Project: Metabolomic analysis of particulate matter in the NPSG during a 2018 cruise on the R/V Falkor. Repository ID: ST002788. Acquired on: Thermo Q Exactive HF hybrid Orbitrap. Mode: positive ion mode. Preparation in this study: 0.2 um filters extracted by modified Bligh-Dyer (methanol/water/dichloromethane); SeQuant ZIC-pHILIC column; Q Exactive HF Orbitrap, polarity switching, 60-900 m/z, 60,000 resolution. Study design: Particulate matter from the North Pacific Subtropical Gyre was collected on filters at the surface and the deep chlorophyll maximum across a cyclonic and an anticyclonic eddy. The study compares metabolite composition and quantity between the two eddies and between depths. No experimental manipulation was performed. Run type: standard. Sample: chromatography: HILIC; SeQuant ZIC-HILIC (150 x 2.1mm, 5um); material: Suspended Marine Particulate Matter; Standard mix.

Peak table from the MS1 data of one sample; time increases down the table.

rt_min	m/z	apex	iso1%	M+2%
4.72	128.067	5.0e4	-	-
4.73	149.096	1.5e5	-	-
4.73	349.099	1.3e5	-	-
4.73	366.212	1.2e5	-	-
4.73	84.064	1.1e5	-	-
4.73	274.274	9.5e4	-	-
4.73	122.071	8.3e4	-	-
4.73	390.248	6.4e4	-	-
4.73	424.254	6.4e4	-	-
4.73	422.275	6.2e4	-	-
4.73	221.117	5.4e4	-	-
4.73	136.087	5.1e4	-	-
4.73	330.191	5.1e4	-	-
4.75	73.077	2.9e5	-	-
4.75	127.075	2.4e5	-	-
4.75	380.228	2.3e5	-	-
4.75	149.082	8.6e4	-	-
4.75	308.073	6.4e4	-	-
4.75	279.112	6.4e4	-	-
4.75	286.165	5.9e4	-	-
4.75	199.181	5.7e4	-	-
4.75	142.123	4.5e4	-	-
4.76	94.066	1.6e5	-	-
4.76	113.035	1.6e5	-	-
4.76	252.122	1.1e5	-	-
4.76	297.170	8.9e4	-	-
4.76	199.111	7.1e4	-	-
4.76	295.191	6.5e4	-	-
4.76	228.159	5.8e4	-	-
4.76	289.165	5.7e4	-	-
4.76	161.132	5.5e4	-	-
4.76	153.102	5.3e4	-	-
4.78	376.047	2.4e5	-	-
4.78	288.180	1.5e5	-	-
4.78	219.142	1.4e5	-	-
4.78	125.702	7.4e4	-	-
4.78	360.238	6.9e4	-	-
4.78	331.175	6.2e4	-	-
4.78	299.185	6.0e4	-	-
4.79	304.212	7.3e4	-	-
4.79	182.109	7.0e4	-	-
4.79	164.107	5.3e4	-	-
4.79	273.170	5.3e4	-	-
4.81	108.056	2.6e5	-	-
4.81	81.045	1.6e5	-	-
4.81	135.097	8.8e4	-	-
4.81	148.087	6.1e4	-	-
4.81	404.228	5.6e4	-	-
4.82	127.075	2.3e5	-	-
4.84	133.084	1.0e5	-	-
4.84	150.066	7.0e4	-	-
4.84	191.107	6.7e4	-	-
4.84	155.082	6.6e4	-	-
4.84	154.123	5.9e4	-	-
4.84	260.160	5.3e4	-	-
4.84	235.133	5.3e4	-	-
4.85	134.090	1.3e5	-	-
4.85	219.174	6.3e4	-	-
4.85	83.086	5.3e4	-	-
4.87	231.028	9.7e4	-	-
4.87	73.065	6.7e4	-	-
4.87	172.133	5.6e4	-	-
4.87	136.087	5.4e4	-	-
4.87	225.123	5.4e4	-	-
4.87	138.100	5.1e4	-	-
4.87	122.105	5.0e4	-	-
4.87	283.116	5.0e4	-	-
4.87	348.238	4.7e4	-	-
4.88	130.159	2.8e5	-	-
4.88	346.186	5.4e4	-	-
4.90	272.055	7.4e4	-	-
4.91	235.075	8.6e4	-	-
4.91	376.196	5.6e4	-	-
4.91	344.207	4.6e4	-	-
4.93	126.022	1.6e5	-	-
4.93	196.004	1.6e5	-	-
4.93	168.033	1.5e5	-	-
4.93	211.996	8.9e4	-	-
4.93	185.154	5.9e4	-	-
4.93	331.175	5.5e4	-	-
4.93	335.189	5.2e4	-	-
4.94	183.028	7.6e4	-	-
4.94	284.295	7.5e4	-	-
4.94	275.149	5.8e4	-	-
4.94	153.077	5.6e4	-	-
4.94	214.144	5.3e4	-	-
4.96	161.132	5.7e4	-	-
4.96	299.185	4.6e4	-	-
4.97	325.201	7.5e4	-	-
4.99	218.102	5.4e4	-	-
5.03	222.149	6.7e4	-	-
5.03	354.212	5.9e4	-	-
5.05	107.050	7.9e4	-	-
5.05	439.101	7.2e4	-	-
5.05	221.117	5.9e4	-	-
5.05	225.021	5.6e4	-	-
5.05	313.044	5.3e4	-	-
5.05	71.050	4.0e4	-	-
5.07	101.079	4.4e4	-	-
5.08	96.089	6.0e4	-	-
